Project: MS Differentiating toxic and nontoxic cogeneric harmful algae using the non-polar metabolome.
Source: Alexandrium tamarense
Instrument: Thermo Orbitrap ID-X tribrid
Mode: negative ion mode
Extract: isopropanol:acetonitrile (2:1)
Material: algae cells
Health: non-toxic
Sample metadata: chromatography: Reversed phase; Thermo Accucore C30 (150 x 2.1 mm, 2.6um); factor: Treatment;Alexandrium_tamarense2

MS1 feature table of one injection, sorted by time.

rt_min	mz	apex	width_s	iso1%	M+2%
1.32	971.505	4.9e5	7	54	-
1.32	1393.702	2.3e5	7	69	33
1.32	323.223	1.8e5	11	-	-
1.32	495.334	1.7e5	23	42	-
1.32	425.291	1.7e5	22	25	-
1.32	543.282	1.6e5	8	-	-
1.32	787.325	1.3e5	9	45	-
1.32	834.331	1.2e5	7	-	-
1.33	673.344	4.6e5	8	46	-
1.33	787.337	4.5e5	9	49	13
1.33	293.140	2.5e5	9	22	-
1.34	359.222	2.8e5	14	27	-
1.35	311.223	4.7e5	13	-	-
1.35	987.523	3.2e5	22	25	-
1.35	369.264	2.4e5	18	24	-
1.35	397.260	1.5e5	28	-	-
1.36	807.436	5.5e5	4	50	14
1.36	371.280	1.5e5	9	-	-
1.36	1229.633	1.3e5	3	52	-
1.37	327.254	4.0e5	11	-	-
1.37	554.333	2.4e5	9	36	-
1.37	353.233	2.2e5	9	25	-
1.37	507.338	1.8e5	3	-	-
1.37	343.249	1.4e5	13	-	-
1.37	415.270	1.3e5	14	-	-
1.38	321.174	1.9e5	2	-	-
1.39	833.403	2.7e5	8	47	-
1.39	510.280	1.6e5	8	-	-
1.39	455.302	1.3e5	20	-	-
1.39	493.227	1.1e5	5	-	-
1.40	309.207	2.5e5	11	-	-
1.41	536.345	5.4e5	8	26	-
1.41	572.271	2.8e5	8	-	-
1.41	589.143	1.7e5	8	-	-
1.42	547.251	3.3e5	7	40	-
1.42	1127.724	3.0e5	6	77	28
1.42	326.187	2.1e5	4	-	-
1.42	464.274	2.1e5	13	-	-
1.42	1065.564	2.1e5	7	64	-
1.42	1081.718	1.4e5	4	52	-
1.42	391.216	1.3e5	8	-	-
1.43	509.277	5.1e5	8	-	-
1.43	415.249	1.5e5	13	-	-
1.44	546.257	3.8e5	7	-	-
1.45	463.271	7.8e5	14	-	-
1.45	291.197	6.8e5	10	22	-
1.45	170.833	6.6e5	8	6	-
1.45	325.238	5.0e5	10	27	-
1.45	395.199	2.9e5	21	-	-
1.45	323.168	2.4e5	11	27	-
1.45	365.269	2.4e5	9	41	-
1.45	477.323	1.8e5	8	-	-
1.45	645.343	1.7e5	9	53	-
1.45	294.216	1.5e5	9	-	-
1.45	835.467	1.4e5	6	49	-
1.46	317.212	2.8e5	10	30	-
1.46	469.237	1.3e5	13	-	-
1.47	275.202	1.8e5	12	-	-
1.47	200.859	1.7e5	14	-	-
1.47	558.327	1.6e5	9	-	-
1.47	477.164	1.2e5	11	-	-
1.47	642.331	1.2e5	4	-	-
1.48	321.174	3.3e5	7	-	-
1.48	395.280	1.9e5	17	-	-
1.48	475.167	1.6e5	12	-	-
1.48	729.441	1.2e5	10	46	-
1.49	612.953	4.7e5	11	-	-
1.49	478.272	2.9e5	7	30	-
1.49	533.209	1.3e5	8	-	-
1.50	548.273	2.9e5	8	-	-
1.50	549.266	2.6e5	8	-	-
1.50	315.196	1.3e5	11	-	-
1.50	290.185	1.2e5	7	-	-
1.51	195.811	2.4e5	4	-	-
1.51	1011.536	2.0e5	7	61	-
1.51	560.304	1.7e5	8	-	-
1.51	735.336	1.3e5	7	-	-
1.51	309.174	6.3e5	8	-	-
1.51	197.808	6.1e5	2	-	-
1.51	383.280	5.9e5	11	-	-
1.51	199.805	2.5e5	2	-	-
1.53	536.233	4.2e5	7	22	-
1.53	671.349	3.3e5	8	34	-
1.53	721.365	3.1e5	8	40	-
1.54	422.255	7.5e5	7	31	-
1.54	289.181	4.9e5	7	-	-
1.54	688.425	4.8e5	6	42	-
1.54	511.292	4.3e5	8	25	-
1.54	376.249	4.1e5	6	26	-
1.54	623.344	1.6e5	7	-	-
1.54	837.483	1.5e5	8	40	-
1.54	323.168	1.2e5	2	-	-
1.54	405.228	1.2e5	9	-	-
1.55	1018.632	3.0e5	6	89	30
1.55	556.349	2.6e5	8	38	-
1.55	574.286	2.1e5	8	31	-
1.55	412.226	1.7e5	7	-	-
1.55	379.156	1.7e5	10	-	-
1.55	1069.596	1.6e5	7	94	-
1.55	872.535	1.2e5	8	60	-
1.55	933.434	1.2e5	9	-	-
1.55	1118.664	1.1e5	4	69	-
1.56	772.504	4.7e5	6	40	-
1.56	490.243	3.6e5	7	25	-
1.56	409.296	2.2e5	16	29	-
1.56	869.418	1.5e5	11	46	-
1.56	384.283	1.5e5	11	-	-
1.57	496.306	1.5e5	7	-	-
1.58	446.313	4.0e5	7	27	-
1.58	574.320	1.8e5	7	-	-
1.58	967.669	1.6e5	5	63	-
1.59	481.258	2.8e5	5	19	-
1.59	881.418	1.5e5	7	-	-
1.60	437.023	1.2e5	37	-	-
1.61	341.212	4.1e5	13	27	-
1.61	463.216	2.3e5	6	-	-
1.62	353.200	3.4e5	8	-	-
1.62	1067.701	1.4e5	7	51	-
1.63	641.189	1.2e5	8	48	-
1.63	492.259	2.9e5	3	22	-
1.63	295.228	1.7e5	9	-	-
1.64	424.271	1.6e5	6	-	-
1.65	293.213	1.6e5	14	-	-
1.65	720.344	1.5e5	9	-	-
1.66	450.267	1.5e5	2	-	-
1.67	651.300	4.7e5	7	33	-
1.67	562.253	4.5e5	7	29	-
1.67	291.008	1.4e5	57	-	-
1.67	341.004	1.4e5	38	-	-
1.68	435.312	5.7e5	6	30	-
1.69	578.248	5.1e5	6	30	-
1.69	411.254	2.7e5	6	37	-
1.69	624.238	2.4e5	8	36	-
1.70	464.256	6.2e5	5	29	-
1.70	397.238	4.9e5	7	27	-
1.70	397.227	1.5e5	9	-	-
1.70	427.307	1.5e5	29	-	-
1.70	457.318	1.4e5	9	-	-
1.70	788.975	1.4e5	4	-	-
1.70	510.262	1.2e5	5	-	-
1.71	596.336	6.3e5	8	35	30
1.71	546.345	6.3e5	8	34	-
1.71	771.381	2.0e5	8	46	-
1.71	439.307	1.4e5	18	-	-
1.71	455.338	1.3e5	8	38	-
1.71	1447.919	1.2e5	5	77	-
1.71	393.228	1.2e5	8	-	-
1.72	674.352	5.6e5	8	33	-
1.72	327.254	2.2e5	6	-	-
1.72	497.349	1.6e5	23	-	-
1.72	1729.099	1.4e5	3	78	46
1.72	736.323	1.2e5	9	52	-
1.73	433.181	4.7e5	6	35	-
1.73	397.296	3.9e5	8	23	-
1.73	1144.680	3.7e5	6	82	36
1.73	405.017	1.3e5	32	-	-
1.73	506.303	1.3e5	5	-	-
1.73	371.280	1.2e5	11	-	-
1.74	293.180	7.6e5	7	18	-
1.74	365.269	1.8e5	6	-	-
1.74	357.207	1.6e5	5	-	-
1.74	173.435	1.6e5	4	-	-
1.74	683.401	1.4e5	3	-	-
1.74	537.308	1.2e5	6	-	-
1.74	379.204	1.2e5	9	-	-
1.75	446.245	3.6e5	7	26	-
1.75	339.254	3.0e5	9	25	-
1.75	441.323	2.4e5	20	-	-
1.75	573.283	2.2e5	7	-	-
1.75	673.414	2.2e5	6	46	-
1.75	774.452	1.5e5	3	-	-
1.75	308.998	1.3e5	35	-	-
1.75	666.386	4.4e5	6	38	-
1.75	703.438	2.8e5	6	58	-
1.75	863.499	2.5e5	6	52	-
1.75	421.220	2.2e5	6	-	-
1.75	393.172	2.0e5	7	-	-
1.75	697.290	1.8e5	3	39	-
1.75	370.304	1.7e5	6	-	-
1.75	391.001	1.3e5	6	-	-
1.76	577.301	7.0e5	7	40	-
1.76	381.243	3.9e5	8	33	-
1.76	651.375	2.0e5	4	28	-
1.76	353.215	2.0e5	4	-	-
1.76	608.243	1.6e5	3	-	-
1.76	703.381	1.4e5	4	-	-
1.76	504.147	1.2e5	5	-	-
1.76	453.323	1.1e5	32	-	-
1.78	692.352	1.8e5	11	-	-
1.78	537.381	1.4e5	12	-	-
1.78	971.535	1.2e5	6	81	-
1.79	369.301	5.9e5	8	-	-
1.79	170.833	4.8e5	4	-	-
1.79	250.145	4.4e5	6	-	-
1.79	168.836	2.9e5	4	-	-
1.79	172.830	2.6e5	4	-	-
1.79	385.296	2.5e5	13	26	-
1.79	789.483	1.8e5	4	48	-
1.79	805.326	1.7e5	7	51	-
1.79	623.273	1.6e5	7	-	-
